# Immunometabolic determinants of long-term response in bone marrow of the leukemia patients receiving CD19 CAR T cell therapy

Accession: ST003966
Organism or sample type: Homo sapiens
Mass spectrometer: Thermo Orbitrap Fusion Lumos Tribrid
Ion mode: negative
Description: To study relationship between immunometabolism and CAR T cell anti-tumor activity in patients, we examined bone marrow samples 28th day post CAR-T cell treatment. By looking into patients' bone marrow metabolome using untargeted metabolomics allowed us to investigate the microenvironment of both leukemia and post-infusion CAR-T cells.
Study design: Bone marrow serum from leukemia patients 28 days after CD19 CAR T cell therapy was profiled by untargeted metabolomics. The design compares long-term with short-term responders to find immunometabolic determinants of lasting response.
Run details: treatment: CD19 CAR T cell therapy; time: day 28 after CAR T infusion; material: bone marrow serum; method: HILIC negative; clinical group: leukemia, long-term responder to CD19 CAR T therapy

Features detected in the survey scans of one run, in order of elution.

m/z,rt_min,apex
218.9461,2.51,9.7e4
243.9649,2.51,8.3e4
256.9667,2.52,8.5e5
306.9936,2.52,5.3e5
224.7628,2.52,3.3e5
373.1022,2.52,3.3e5
184.8229,2.52,3.0e5
440.0631,2.52,2.0e5
171.8477,2.52,1.4e5
244.9678,2.52,8.6e4
242.9696,2.52,7.4e4
449.1314,2.53,1.9e5
574.2523,2.53,1.7e5
188.9863,2.53,1.0e5
182.8249,2.54,6.0e5
158.8451,2.54,1.4e5
162.8410,2.55,1.6e5
160.8430,2.56,2.7e5
247.0449,2.56,7.9e4
258.9645,2.57,8.3e5
222.7649,2.57,4.3e5
169.8496,2.57,3.9e5
177.8696,2.58,1.1e5
162.9200,2.58,1.1e5
246.9659,2.58,7.6e4
226.7610,2.58,7.2e4
272.9439,2.59,4.8e5
270.9459,2.59,4.7e5
181.0506,2.59,4.2e5
261.0074,2.59,3.1e5
243.7656,2.59,2.1e5
137.0608,2.59,1.7e5
241.7677,2.59,1.1e5
245.7635,2.59,1.0e5
241.1446,2.60,3.6e5
216.8538,2.60,1.1e5
194.9058,2.62,3.8e5
273.9755,2.62,2.2e5
166.0388,2.62,1.4e5
160.9220,2.62,8.1e4
368.2808,2.63,8.0e4
137.0356,2.64,1.9e5
271.9776,2.65,2.3e5
278.9921,2.67,8.3e4
239.0784,2.68,8.8e4
263.9498,2.69,1.0e5
276.9940,2.69,9.0e4
163.0401,2.70,2.1e5
164.0434,2.71,1.8e5
290.9689,2.71,7.1e4
145.0407,2.72,8.2e4
288.0185,2.72,8.2e4
137.0949,2.75,1.6e5
175.0513,2.75,9.1e4
215.0140,2.76,2.0e5
309.1193,2.76,1.9e5
299.9943,2.76,1.4e5
178.8152,2.76,8.4e4
213.0171,2.77,6.3e5
135.0663,2.77,2.4e5
237.0617,2.77,2.1e5
195.0874,2.77,1.5e5
201.1132,2.79,2.8e5
151.9482,2.79,2.4e5
114.0277,2.80,1.4e5
203.1288,2.80,7.4e4
118.0298,2.81,8.3e4
285.9789,2.81,7.7e4
87.0451,2.82,1.2e6
117.0193,2.82,3.2e5
201.9575,2.83,5.3e5
80.9651,2.83,1.5e5
132.0383,2.83,1.3e5
267.0722,2.83,1.0e5
281.1242,2.83,1.0e5
342.2651,2.83,8.9e4
177.0405,2.84,9.0e5
99.0451,2.84,4.0e5
155.0615,2.84,9.6e4
472.2460,2.84,8.6e4
145.0503,2.85,7.5e4
407.1691,2.87,1.0e5
85.0295,2.88,6.6e5
195.1391,2.88,7.4e4
146.0247,2.89,3.1e5
471.2426,2.89,2.5e5
140.0101,2.89,8.4e4
206.1550,2.90,1.1e5
297.0664,2.90,7.1e4
363.0491,2.92,1.6e5
149.9447,2.93,8.2e4
118.9922,2.95,1.3e5
268.0979,2.96,8.9e4
180.0303,2.98,2.3e5
300.0306,3.00,8.3e4
131.0757,3.02,7.3e4
164.0353,3.06,1.5e5
412.2860,3.06,9.9e4
165.0557,3.07,1.1e6
160.9373,3.07,1.3e5
